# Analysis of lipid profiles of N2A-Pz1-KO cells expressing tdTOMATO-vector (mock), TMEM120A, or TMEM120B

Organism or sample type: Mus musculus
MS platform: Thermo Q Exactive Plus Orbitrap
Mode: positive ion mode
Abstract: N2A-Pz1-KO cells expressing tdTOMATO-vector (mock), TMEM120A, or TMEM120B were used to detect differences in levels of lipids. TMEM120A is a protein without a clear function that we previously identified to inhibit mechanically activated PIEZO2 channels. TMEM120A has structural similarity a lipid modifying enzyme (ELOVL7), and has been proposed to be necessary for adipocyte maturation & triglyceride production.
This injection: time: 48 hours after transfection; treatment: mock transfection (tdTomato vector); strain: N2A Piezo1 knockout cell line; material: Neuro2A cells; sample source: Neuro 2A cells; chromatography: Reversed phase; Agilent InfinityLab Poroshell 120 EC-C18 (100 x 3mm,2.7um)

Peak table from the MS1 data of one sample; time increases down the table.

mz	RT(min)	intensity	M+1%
588.3413	10.44	8.2e4	-
554.3208	10.45	1.9e5	37
321.2421	10.45	1.8e5	-
427.2814	10.45	1.2e5	35
726.4905	10.45	1.1e5	41
422.3259	10.46	2.0e5	31
394.3441	10.46	7.7e4	-
435.3463	10.47	1.4e5	28
665.4568	10.47	1.2e5	-
367.3201	10.47	1.1e5	26
875.3637	10.47	8.0e4	36
405.3205	10.48	1.5e5	24
574.3741	10.49	1.1e5	20
427.3024	10.51	3.6e5	25
487.3598	10.51	4.8e5	26
554.4618	10.51	2.1e5	-
621.3095	10.51	1.1e5	-
434.4198	10.51	1.0e5	-
482.4044	10.52	1.7e5	31
465.3780	10.52	1.5e5	32
332.3153	10.52	1.4e5	-
725.5196	10.52	7.8e4	74
325.2132	10.53	1.6e5	-
620.3914	10.54	1.0e5	-
703.5067	10.54	9.9e4	79
354.2326	10.54	8.8e4	-
337.2706	10.55	2.7e5	-
628.1939	10.55	1.0e5	47
369.2032	10.55	7.8e4	-
555.4652	10.55	7.8e4	-
347.3150	10.55	7.8e4	-
369.2396	10.56	1.6e5	25
320.2579	10.57	4.3e5	24
379.2618	10.57	1.7e5	23
744.4775	10.57	2.3e5	48
374.3068	10.57	1.2e5	-
376.3415	10.58	2.8e5	-
304.2606	10.59	6.1e5	20
327.3365	10.59	2.3e5	23
668.4490	10.59	1.3e5	42
681.4937	10.59	1.1e5	104
398.3259	10.60	2.6e5	22
552.3030	10.61	3.2e5	-
315.2889	10.61	2.3e5	20
678.4695	10.61	2.1e5	44
690.4689	10.61	1.6e5	45
355.2725	10.61	8.4e4	-
349.2369	10.61	7.5e4	-
622.4073	10.61	7.3e4	42
1015.6712	10.62	7.2e4	-
510.4352	10.63	2.1e5	33
334.2582	10.63	9.0e4	-
724.5015	10.63	1.6e5	-
531.3246	10.64	4.6e5	18
659.4807	10.64	1.2e5	73
724.4457	10.64	1.1e5	54
337.2818	10.64	1.1e5	-
558.3547	10.65	2.3e5	37
668.4854	10.65	1.5e5	34
654.3676	10.65	1.4e5	47
738.4611	10.65	1.3e5	-
666.4698	10.66	1.2e5	45
553.3064	10.66	1.0e5	-
700.5559	10.66	8.4e4	33
453.3179	10.68	7.8e4	37
314.3048	10.69	2.4e5	-
303.2889	10.69	1.9e5	24
320.3154	10.69	1.4e5	20
321.2785	10.69	8.3e4	29
637.4676	10.70	1.4e5	85
590.4407	10.71	8.5e4	-
411.2523	10.72	8.6e4	27
576.4016	10.73	3.7e5	35
538.3860	10.73	2.4e5	-
403.2813	10.73	2.2e5	28
594.3757	10.73	1.6e5	34
381.2994	10.73	1.2e5	27
325.2706	10.73	1.1e5	-
386.3252	10.75	6.1e5	24
562.3496	10.75	1.3e5	35
346.3319	10.75	1.1e5	32
364.3431	10.76	4.1e5	23
466.4097	10.76	1.9e5	-
606.4097	10.76	1.8e5	32
615.4544	10.76	1.3e5	66
405.2777	10.76	1.1e5	-
358.3097	10.76	1.1e5	-
409.4011	10.76	8.0e4	-
456.4042	10.76	7.9e4	38
308.2339	10.76	7.4e4	-
340.2922	10.76	1.6e5	-
401.3407	10.76	1.1e5	29
680.4490	10.76	7.7e4	-
503.3701	10.77	1.3e5	-
648.4225	10.77	1.2e5	45
395.2552	10.77	1.0e5	34
400.3223	10.77	9.4e4	-
656.5298	10.77	8.7e4	46
381.3697	10.78	5.6e5	23
582.5083	10.78	4.8e5	-
